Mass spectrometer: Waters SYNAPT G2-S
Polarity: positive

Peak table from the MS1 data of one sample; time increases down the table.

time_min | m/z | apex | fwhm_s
2.69 | 143.085 | 3.6e2 | 8
2.72 | 287.146 | 3.7e3 | 4
2.72 | 177.055 | 1.3e3 | 9
2.72 | 273.167 | 1.2e3 | 7
2.72 | 413.176 | 1.1e3 | 5
2.72 | 204.102 | 7.5e2 | 6
2.72 | 145.029 | 4.1e2 | 14
2.72 | 325.163 | 4.1e2 | 19
2.74 | 282.132 | 1.5e3 | 6
2.74 | 225.125 | 8.3e2 | 11
2.74 | 165.128 | 7.4e2 | 10
2.74 | 229.142 | 5.6e2 | 14
2.74 | 222.113 | 4.4e2 | 16
2.76 | 252.159 | 7.7e3 | 7
2.76 | 162.092 | 3.5e3 | 4
2.76 | 269.136 | 2.9e3 | 4
2.76 | 223.132 | 1.3e3 | 6
2.76 | 383.131 | 5.7e2 | 6
2.76 | 179.118 | 5.5e2 | 7
2.77 | 133.065 | 7.4e3 | 4
2.77 | 208.097 | 6.5e3 | 4
2.77 | 246.044 | 4.9e3 | 3
2.77 | 186.092 | 2.9e3 | 4
2.77 | 190.087 | 1.1e3 | 4
2.77 | 202.054 | 6.1e2 | 4
2.77 | 311.182 | 5.3e2 | 5
2.77 | 180.102 | 4.2e2 | 11
2.77 | 309.133 | 4.1e2 | 12
2.79 | 287.055 | 5.3e3 | 4
2.79 | 387.162 | 3.1e3 | 4
2.79 | 385.146 | 2.1e3 | 4
2.79 | 485.068 | 2.1e3 | 4
2.79 | 193.086 | 1.3e3 | 5
2.79 | 667.295 | 1.1e3 | 5
2.79 | 120.996 | 1.0e3 | 5
2.79 | 330.226 | 6.0e2 | 7
2.79 | 117.996 | 4.9e2 | 4
2.79 | 117.070 | 3.8e2 | 17
2.81 | 501.173 | 4.7e3 | 4
2.81 | 285.149 | 2.8e3 | 4
